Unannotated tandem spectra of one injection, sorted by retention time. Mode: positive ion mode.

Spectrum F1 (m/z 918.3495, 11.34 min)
m/z:
612.884; 613.890; 614.895; 617.581; 618.591; 619.596; 620.599; 621.608; 831.580; 901.855; 918.349
rel. int.:
5; 75; 7; 2; 5; 6; 7; 2; 5; 2; 100

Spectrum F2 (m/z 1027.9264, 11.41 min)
m/z:
59.063; 116.968; 195.036; 237.085; 855.741; 865.801; 967.805; 1024.620; 1027.936
rel. int.:
4; 2; 27; 1; 1; 1; 1; 1; 100

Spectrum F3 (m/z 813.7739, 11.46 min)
m/z:
184.073; 207.998; 264.269; 606.543; 615.622; 628.532; 633.640; 795.685; 813.762
rel. int.:
24; 1; 1; 1; 1; 1; 2; 6; 100

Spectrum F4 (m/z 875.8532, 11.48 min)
m/z:
59.063; 575.500; 575.575; 576.505; 576.577; 577.517; 578.521; 601.518; 602.521; 603.530; 604.534; 689.643; 690.646; 858.759
rel. int.:
3; 25; 10; 45; 19; 15; 26; 15; 36; 6; 13; 9; 100; 8

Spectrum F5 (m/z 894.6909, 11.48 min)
m/z:
59.063; 552.508; 577.521; 578.522; 579.530; 592.574; 593.583; 594.591; 595.591; 607.561; 619.598; 620.604; 621.608; 689.643; 711.624; 835.617; 877.846; 894.691
rel. int.:
2; 1; 2; 3; 4; 3; 8; 16; 20; 2; 5; 22; 25; 2; 5; 10; 9; 100

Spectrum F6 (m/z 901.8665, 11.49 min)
m/z:
59.063; 184.073; 601.516; 602.521; 603.532; 604.536; 619.604; 866.767; 884.777; 898.908
rel. int.:
7; 3; 51; 100; 24; 48; 3; 2; 17; 2

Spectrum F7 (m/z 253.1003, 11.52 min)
m/z:
59.063; 88.939; 114.953; 116.969; 134.978; 152.989; 195.036
rel. int.:
45; 3; 3; 73; 7; 3; 100

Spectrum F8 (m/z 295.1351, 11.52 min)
m/z:
114.952; 116.968; 134.979; 152.990; 195.035; 196.037; 237.083; 295.138
rel. int.:
2; 59; 6; 2; 96; 5; 100; 5

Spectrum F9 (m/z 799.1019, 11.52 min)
m/z:
217.018; 393.036; 411.046; 587.067; 605.075; 799.097
rel. int.:
64; 3; 100; 3; 28; 19

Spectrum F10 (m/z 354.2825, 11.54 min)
m/z:
59.052; 87.046; 103.076; 119.073; 157.082; 163.131; 175.133; 195.032; 196.040; 232.983; 234.925; 273.249; 291.250; 294.023; 319.269; 337.217; 337.262; 354.286
rel. int.:
11; 8; 45; 4; 2; 12; 35; 3; 3; 3; 2; 3; 3; 2; 6; 5; 6; 100

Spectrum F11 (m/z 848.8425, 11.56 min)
m/z:
257.248; 265.252; 547.545; 549.482; 549.559; 551.500; 561.556; 575.499; 575.575; 577.516; 577.592; 603.533; 663.620; 831.814; 848.835
rel. int.:
2; 2; 2; 7; 82; 9; 2; 5; 67; 14; 6; 3; 5; 3; 100

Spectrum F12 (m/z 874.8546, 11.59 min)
m/z:
184.074; 573.560; 575.503; 575.574; 577.518; 577.593; 601.519; 601.591; 603.533; 603.603; 689.645; 857.760
rel. int.:
3; 3; 30; 42; 26; 11; 35; 3; 12; 3; 100; 6

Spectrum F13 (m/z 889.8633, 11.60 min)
m/z:
59.062; 575.505; 575.569; 577.539; 589.521; 589.612; 590.529; 590.593; 601.521; 602.524; 603.527; 604.547; 689.650; 703.663; 704.665; 829.515; 853.559; 889.865
rel. int.:
18; 4; 4; 3; 6; 4; 13; 14; 8; 7; 4; 4; 8; 4; 31; 3; 3; 100

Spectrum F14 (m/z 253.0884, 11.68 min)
m/z:
59.063; 88.937; 114.953; 116.969; 134.979; 152.990; 195.036; 253.090
rel. int.:
47; 3; 3; 77; 7; 3; 100; 11

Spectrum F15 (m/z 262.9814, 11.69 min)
m/z:
83.000; 101.009; 101.949; 104.994; 105.037; 116.967; 142.975; 143.017; 143.040; 143.054; 162.007; 180.975; 195.032; 202.107; 203.068; 203.112; 204.982; 262.983
rel. int.:
9; 21; 22; 52; 6; 10; 19; 11; 13; 18; 7; 15; 7; 6; 8; 21; 6; 100

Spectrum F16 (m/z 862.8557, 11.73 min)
m/z:
533.527; 535.544; 561.560; 563.501; 563.575; 589.591; 591.603; 845.828; 862.855
rel. int.:
3; 3; 16; 2; 84; 54; 9; 3; 100

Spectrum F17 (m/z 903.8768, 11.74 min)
m/z:
59.062; 601.517; 602.524; 603.533; 604.537; 605.550; 606.550; 718.674; 886.798
rel. int.:
4; 4; 9; 46; 100; 4; 6; 4; 6

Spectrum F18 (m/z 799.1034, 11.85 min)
m/z:
217.018; 393.037; 411.045; 587.060; 605.072; 799.099
rel. int.:
64; 3; 100; 4; 32; 15

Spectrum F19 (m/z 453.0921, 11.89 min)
m/z:
217.017; 259.065; 453.094
rel. int.:
30; 100; 28

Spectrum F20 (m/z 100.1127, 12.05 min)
m/z:
53.041; 55.057; 83.088; 100.115
rel. int.:
4; 100; 67; 51

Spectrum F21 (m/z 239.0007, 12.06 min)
m/z:
59.052; 77.041; 80.950; 88.936; 105.034; 116.967; 117.971; 134.979; 152.891; 160.990; 163.075; 180.982; 181.011; 195.035; 196.038; 197.042; 221.161; 239.000
rel. int.:
7; 7; 6; 6; 24; 63; 23; 7; 5; 4; 36; 7; 3; 7; 14; 39; 4; 100

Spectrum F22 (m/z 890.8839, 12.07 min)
m/z:
59.063; 533.523; 535.538; 561.559; 563.581; 577.510; 589.591; 591.532; 591.606; 602.531; 603.534; 617.620; 619.638; 705.654; 803.551; 873.849; 873.868; 890.880
rel. int.:
3; 4; 7; 12; 3; 2; 16; 15; 43; 2; 7; 26; 16; 6; 12; 3; 2; 100

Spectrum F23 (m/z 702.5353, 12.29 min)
m/z:
155.012; 265.254; 313.266; 313.280; 339.289; 355.073; 364.261; 371.097; 390.278; 419.253; 445.118; 462.293; 508.519; 561.521; 604.597; 684.562; 685.497; 702.538
rel. int.:
5; 5; 4; 3; 40; 3; 19; 2; 3; 17; 3; 3; 3; 6; 2; 7; 5; 100

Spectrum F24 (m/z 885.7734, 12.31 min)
m/z:
59.063; 184.073; 497.523; 515.283; 543.305; 588.503; 601.516; 602.321; 603.544; 629.574; 700.627; 798.526; 825.494; 825.559; 826.487; 826.557; 882.960; 885.773
rel. int.:
1; 1; 1; 1; 2; 1; 2; 1; 1; 1; 1; 7; 1; 14; 1; 1; 1; 100

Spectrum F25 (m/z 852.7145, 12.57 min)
m/z:
551.502; 552.505; 553.508; 577.517; 578.523; 579.527; 661.605; 669.634; 711.623; 787.607; 793.578; 801.635; 809.606; 817.660; 852.705
rel. int.:
8; 5; 5; 4; 11; 22; 1; 1; 1; 1; 1; 1; 1; 2; 100

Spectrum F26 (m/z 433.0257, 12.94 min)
m/z:
104.992; 116.968; 186.997; 195.037; 196.040; 197.043; 217.021; 237.084; 238.087; 238.999; 239.086; 263.055; 268.996; 303.015; 314.982; 345.058; 372.941; 433.024
rel. int.:
4; 8; 6; 26; 8; 9; 20; 17; 15; 100; 18; 7; 6; 5; 9; 7; 8; 34

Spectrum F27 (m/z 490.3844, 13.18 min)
m/z:
83.087; 100.113; 116.970; 195.035; 196.039; 237.083; 238.087; 295.136; 296.140; 391.274; 395.231; 432.111; 432.272; 455.333; 455.380; 473.291; 473.401; 490.387
rel. int.:
8; 79; 12; 46; 18; 59; 55; 10; 20; 6; 10; 14; 6; 16; 8; 5; 5; 100

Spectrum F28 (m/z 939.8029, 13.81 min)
m/z:
59.063; 854.723; 857.754; 881.749; 939.810
rel. int.:
5; 2; 1; 4; 100

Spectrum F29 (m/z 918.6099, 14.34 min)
m/z:
59.062; 463.216; 549.329; 613.887; 823.481; 831.584; 918.616
rel. int.:
1; 1; 1; 1; 1; 27; 100

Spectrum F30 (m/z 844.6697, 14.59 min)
m/z:
184.073; 573.483; 659.595; 690.645; 784.518; 786.601; 844.678
rel. int.:
12; 1; 17; 1; 1; 1; 100

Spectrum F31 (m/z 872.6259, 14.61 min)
m/z:
184.073; 573.483; 575.501; 599.501; 601.518; 687.628; 855.740; 869.908
rel. int.:
72; 11; 21; 8; 10; 100; 5; 4

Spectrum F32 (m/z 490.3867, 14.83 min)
m/z:
55.057; 83.087; 100.113; 116.967; 195.036; 196.039; 237.082; 238.086; 253.091; 295.140; 296.138; 391.285; 395.229; 432.115; 455.338; 473.286; 473.386; 490.387
rel. int.:
2; 4; 66; 7; 47; 21; 60; 53; 2; 6; 14; 2; 3; 10; 4; 2; 3; 100

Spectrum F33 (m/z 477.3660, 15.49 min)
m/z:
59.062; 116.967; 195.036; 217.018; 223.024; 241.106; 269.032; 283.162; 283.220; 314.983; 356.966; 356.982; 372.944; 372.978; 416.983; 417.057; 460.278; 477.366
rel. int.:
56; 8; 48; 28; 14; 8; 8; 9; 12; 16; 11; 12; 14; 8; 19; 45; 13; 100

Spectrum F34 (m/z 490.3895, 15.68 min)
m/z:
59.061; 83.088; 100.112; 116.968; 149.022; 195.035; 196.040; 237.084; 238.087; 295.137; 296.142; 342.011; 395.229; 432.114; 455.330; 473.291; 473.393; 490.389
rel. int.:
3; 3; 70; 9; 3; 45; 19; 62; 51; 9; 13; 3; 3; 15; 4; 3; 2; 100

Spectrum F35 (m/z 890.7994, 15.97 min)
m/z:
59.063; 463.216; 591.530; 603.534; 606.555; 689.645; 704.655; 705.664; 743.483; 803.554; 830.497; 854.473; 854.506; 854.567; 890.803
rel. int.:
4; 3; 7; 5; 3; 7; 4; 32; 2; 91; 3; 3; 2; 3; 100

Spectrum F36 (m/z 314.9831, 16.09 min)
m/z:
59.063; 98.976; 116.967; 120.986; 128.955; 159.034; 194.960; 195.000; 227.023; 232.935; 232.991; 254.976; 255.001; 255.048; 256.965; 280.237; 284.972; 314.987
rel. int.:
4; 11; 6; 4; 5; 8; 13; 5; 12; 6; 12; 12; 10; 6; 28; 5; 6; 100

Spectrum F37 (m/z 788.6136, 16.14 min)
m/z:
184.073; 185.077; 603.534; 690.647; 788.611
rel. int.:
16; 1; 16; 1; 100

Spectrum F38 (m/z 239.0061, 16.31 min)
m/z:
59.051; 77.040; 80.949; 88.937; 101.953; 105.034; 116.968; 117.971; 118.974; 134.978; 152.890; 160.984; 163.075; 179.991; 180.977; 195.036; 196.038; 197.041
rel. int.:
6; 4; 21; 7; 3; 30; 100; 35; 7; 4; 9; 2; 51; 3; 18; 11; 30; 84

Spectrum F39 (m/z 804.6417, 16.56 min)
m/z:
619.562; 689.639; 787.619; 804.648
rel. int.:
3; 100; 3; 23

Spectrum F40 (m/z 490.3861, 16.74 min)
m/z:
59.066; 83.088; 100.113; 116.968; 195.035; 196.040; 237.083; 238.086; 254.086; 295.135; 296.138; 370.051; 385.944; 395.222; 432.119; 455.330; 473.297; 490.391
rel. int.:
3; 5; 66; 8; 45; 18; 54; 54; 3; 8; 15; 2; 3; 2; 8; 7; 2; 100

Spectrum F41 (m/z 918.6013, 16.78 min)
m/z:
59.063; 463.219; 549.330; 689.655; 831.582; 836.667; 858.541; 918.613
rel. int.:
1; 2; 1; 1; 28; 1; 1; 100

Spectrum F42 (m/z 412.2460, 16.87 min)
m/z:
100.113; 146.874; 148.888; 217.018; 218.021; 232.983; 250.993; 292.019; 293.004; 311.015; 324.325; 352.041; 371.161; 395.401; 412.249
rel. int.:
17; 5; 11; 98; 100; 84; 10; 8; 86; 10; 21; 42; 7; 10; 16

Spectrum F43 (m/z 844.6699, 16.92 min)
m/z:
184.073; 659.595; 784.510; 844.676
rel. int.:
13; 24; 1; 100

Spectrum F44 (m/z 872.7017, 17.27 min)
m/z:
184.073; 573.486; 575.500; 599.499; 601.514; 687.625; 872.706
rel. int.:
11; 1; 2; 1; 1; 22; 100

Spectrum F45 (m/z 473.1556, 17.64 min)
m/z:
116.968; 134.979; 195.036; 237.083; 279.095; 390.974; 412.971; 473.156
rel. int.:
18; 3; 83; 100; 10; 5; 4; 21

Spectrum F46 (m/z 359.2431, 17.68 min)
m/z:
98.974; 178.969; 216.951; 217.018; 238.923; 239.000; 240.991; 256.963; 257.966; 296.968; 298.954; 299.012; 315.039; 340.881; 341.306; 342.097; 342.240; 359.240
rel. int.:
1; 1; 1; 9; 2; 18; 2; 3; 3; 2; 6; 11; 2; 3; 4; 20; 2; 100

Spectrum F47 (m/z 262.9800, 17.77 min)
m/z:
82.999; 98.976; 101.008; 101.951; 104.993; 142.977; 143.019; 143.055; 161.031; 161.065; 162.007; 180.978; 195.038; 203.032; 203.076; 203.113; 220.969; 262.982
rel. int.:
12; 3; 20; 7; 80; 4; 20; 24; 2; 4; 6; 10; 3; 3; 16; 10; 3; 100

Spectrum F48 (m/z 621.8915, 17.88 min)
m/z:
87.045; 89.061; 133.086; 155.101; 177.113; 178.118; 199.127; 221.138; 243.151; 265.163; 309.192; 353.215; 398.241; 485.291; 604.872; 612.877; 613.380; 621.893
rel. int.:
1; 5; 9; 1; 6; 1; 1; 2; 1; 1; 1; 1; 1; 1; 2; 4; 20; 100

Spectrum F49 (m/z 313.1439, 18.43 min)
m/z:
59.062; 65.040; 91.055; 98.975; 118.088; 119.090; 149.023; 186.888; 205.084; 239.076; 254.925; 271.934; 271.946; 277.213; 295.231; 296.188; 296.228; 313.143
rel. int.:
6; 5; 73; 4; 7; 13; 100; 5; 22; 4; 3; 4; 6; 3; 7; 3; 4; 37

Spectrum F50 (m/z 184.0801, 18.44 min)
m/z:
55.021; 82.999; 83.096; 83.999; 101.009; 111.003; 119.019; 124.025; 142.032; 143.015; 143.039; 143.055; 161.066; 184.083
rel. int.:
2; 100; 2; 2; 64; 11; 8; 47; 4; 7; 5; 30; 8; 18

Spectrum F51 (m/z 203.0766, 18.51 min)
m/z:
82.999; 96.070; 101.009; 101.951; 101.972; 102.969; 111.004; 119.019; 125.071; 142.038; 143.019; 143.055; 155.083; 161.065; 167.080; 185.092; 186.117; 203.080
rel. int.:
100; 5; 88; 4; 8; 4; 11; 9; 10; 5; 34; 70; 9; 11; 11; 8; 5; 13

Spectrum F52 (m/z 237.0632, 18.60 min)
m/z:
88.937; 98.976; 114.952; 116.968; 134.978; 152.989; 158.996; 159.032; 195.035; 219.055
rel. int.:
6; 17; 4; 100; 9; 3; 11; 5; 98; 2

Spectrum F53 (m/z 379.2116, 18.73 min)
m/z:
98.975; 149.024; 154.932; 172.944; 196.943; 214.954; 216.950; 232.963; 256.965; 257.000; 257.969; 258.966; 260.955; 275.011; 276.977; 279.096; 280.094; 318.999
rel. int.:
3; 5; 9; 7; 13; 100; 5; 5; 31; 13; 4; 39; 3; 6; 4; 3; 4; 9

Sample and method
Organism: Mus musculus
Run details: method: QTOF positive mode; material: sciatic nerve; genotype: wild type; treatment: high-fat diet (54% kcal lard); time: 36 weeks of age; strain: BTBR
Dataset: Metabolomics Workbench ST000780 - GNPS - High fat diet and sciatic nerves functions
